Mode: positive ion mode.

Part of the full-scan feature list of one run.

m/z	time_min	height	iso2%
244.892	15.12	1.9e1	-
579.567	15.12	1.6e1	-
505.264	15.12	1.1e1	-
110.951	15.12	1.1e1	-
241.895	15.13	3.5e1	-
494.478	15.13	1.9e1	-
480.469	15.13	1.8e1	-
561.538	15.13	1.5e1	-
302.905	15.13	1.5e1	-
535.509	15.13	1.4e1	-
163.994	15.13	1.4e1	-
102.511	15.13	1.1e1	-
605.583	15.13	1.1e1	-
618.595	15.14	3.1e1	-
138.980	15.14	3.0e1	-
494.832	15.14	2.1e1	-
551.540	15.14	1.8e1	-
676.674	15.14	1.6e1	-
644.622	15.14	1.6e1	-
185.997	15.14	1.4e1	-
575.542	15.14	1.4e1	-
462.401	15.14	1.1e1	-
617.583	15.14	9.8e0	-
165.997	15.15	4.9e1	-
872.586	15.15	3.1e1	-
642.616	15.15	1.3e1	-
245.888	15.15	4.0e1	-
114.019	15.15	3.0e1	-
537.521	15.15	2.1e1	-
124.967	15.15	1.8e1	-
660.660	15.15	1.6e1	-
567.573	15.15	1.6e1	-
531.413	15.15	1.3e1	-
872.579	15.16	4.1e1	-
146.984	15.16	2.6e1	-
526.548	15.16	2.5e1	-
506.489	15.16	2.0e1	-
541.566	15.16	1.3e1	-
688.663	15.16	1.3e1	-
536.516	15.17	3.6e1	-
620.622	15.17	3.1e1	-
604.591	15.17	2.7e1	-
632.608	15.17	2.1e1	-
553.544	15.17	1.1e1	-
578.567	15.18	3.2e1	-
534.507	15.18	3.0e1	-
596.623	15.18	2.9e1	-
512.526	15.18	2.6e1	-
157.000	15.18	2.3e1	-
484.500	15.18	1.2e1	-
381.221	15.18	1.2e1	-
870.579	15.19	3.2e1	-
582.596	15.19	3.1e1	-
566.567	15.19	2.8e1	-
650.665	15.19	2.0e1	-
674.673	15.19	2.0e1	-
658.637	15.19	1.7e1	-
284.919	15.20	4.4e1	-
524.521	15.20	3.2e1	-
138.985	15.20	3.1e1	-
256.919	15.20	2.6e1	-
664.667	15.20	1.9e1	-
927.257	15.20	1.5e1	-
498.522	15.20	1.5e1	-
609.639	15.20	1.4e1	-
483.461	15.20	1.2e1	-
125.979	15.20	1.2e1	-
241.892	15.20	3.6e1	-
518.490	15.20	2.2e1	-
541.200	15.20	1.7e1	-
535.517	15.20	1.7e1	-
639.164	15.20	1.5e1	-
513.538	15.20	1.2e1	-
124.970	15.21	1.8e1	-
589.553	15.21	1.6e1	-
456.456	15.21	1.4e1	-
590.575	15.22	3.2e1	-
100.962	15.22	2.8e1	-
870.565	15.22	2.4e1	-
700.666	15.22	1.5e1	-
102.510	15.22	1.5e1	-
569.584	15.22	1.4e1	-
559.517	15.22	1.3e1	-
125.973	15.22	1.1e1	-
538.538	15.23	4.9e1	-
138.982	15.23	3.6e1	-
508.496	15.23	3.5e1	-
561.533	15.23	1.8e1	-
401.292	15.23	1.5e1	-
369.300	15.23	1.4e1	-
507.467	15.23	1.3e1	-
111.277	15.23	1.2e1	-
101.510	15.24	4.4e1	-
142.993	15.24	3.6e1	-
568.592	15.24	3.0e1	-
592.590	15.24	3.0e1	-
632.620	15.24	2.5e1	-
313.912	15.24	2.5e1	-
537.515	15.24	2.2e1	-
544.496	15.24	1.5e1	-
672.658	15.24	1.5e1	-
659.633	15.24	1.2e1	-
587.539	15.24	1.2e1	-
113.969	15.25	3.5e1	-
546.502	15.25	2.9e1	-
600.558	15.25	2.0e1	-
498.512	15.25	1.9e1	-
185.992	15.25	1.2e1	-
117.967	15.26	2.9e1	-
574.542	15.26	2.4e1	-
563.545	15.26	2.2e1	-
609.622	15.26	2.1e1	-
110.521	15.26	1.2e1	-
533.498	15.26	1.0e1	-
564.557	15.26	4.4e1	-
117.965	15.26	3.4e1	-
594.604	15.26	3.2e1	-
648.645	15.26	2.9e1	-
183.971	15.26	1.7e1	-
625.658	15.26	1.5e1	-
506.481	15.27	2.2e1	-
593.600	15.27	2.0e1	-
560.517	15.28	3.2e1	-
549.517	15.28	2.2e1	-
156.996	15.28	2.1e1	-
616.586	15.28	1.7e1	-
661.646	15.28	1.6e1	-
137.970	15.28	1.4e1	-
873.588	15.28	1.3e1	-
658.622	15.28	1.3e1	-
285.920	15.28	1.3e1	-
647.646	15.28	1.2e1	-
500.528	15.28	1.2e1	-
207.024	15.28	1.1e1	-
499.509	15.28	1.0e1	-
101.012	15.29	3.9e1	-
540.548	15.29	2.8e1	-
621.621	15.29	2.5e1	-
670.637	15.29	1.7e1	-
575.539	15.29	1.4e1	-
511.525	15.29	1.2e1	-
102.092	15.29	1.0e1	-
704.717	15.29	9.5e0	-
566.577	15.30	3.8e1	-
592.582	15.30	3.3e1	-
551.541	15.30	2.7e1	-
692.707	15.30	1.4e1	-
643.585	15.30	1.1e1	-
615.552	15.30	1.1e1	-
620.617	15.31	3.7e1	-
636.646	15.31	2.9e1	-
632.625	15.31	2.6e1	-
586.538	15.31	2.1e1	-
561.520	15.31	1.7e1	-
575.551	15.31	1.6e1	-
678.703	15.31	1.3e1	-
576.559	15.31	4.1e1	-
100.960	15.31	2.4e1	-
496.499	15.31	2.4e1	-
646.635	15.31	2.2e1	-
623.660	15.31	1.4e1	-
659.622	15.31	1.4e1	-
115.969	15.32	5.0e1	-
145.960	15.32	4.8e1	-
562.544	15.32	4.7e1	-
146.983	15.32	2.8e1	-
674.666	15.32	2.4e1	-
468.458	15.32	2.2e1	-
480.458	15.32	2.0e1	-
567.570	15.32	2.0e1	-
136.026	15.32	1.4e1	-
573.541	15.32	1.4e1	-
718.720	15.32	1.2e1	-
569.593	15.32	1.2e1	-
111.281	15.32	1.1e1	-
728.698	15.32	9.1e0	-
580.583	15.33	3.7e1	-
510.514	15.33	3.1e1	-
537.526	15.33	2.8e1	-
577.547	15.33	2.5e1	-
565.554	15.33	2.4e1	-
630.605	15.33	2.0e1	-
244.890	15.33	2.0e1	-
511.506	15.33	1.7e1	-
612.664	15.33	1.0e1	-
284.920	15.34	3.8e1	-
548.528	15.34	3.6e1	-
496.491	15.34	2.8e1	-
927.269	15.34	1.4e1	-
583.584	15.34	1.2e1	-
897.428	15.34	1.0e1	-
594.593	15.35	2.9e1	-
648.654	15.35	2.8e1	-
660.650	15.35	2.4e1	-
481.317	15.35	2.1e1	-
535.504	15.35	1.7e1	-
128.956	15.35	1.2e1	-
800.572	15.35	1.0e1	-
622.630	15.36	4.3e1	-
526.541	15.36	3.8e1	-
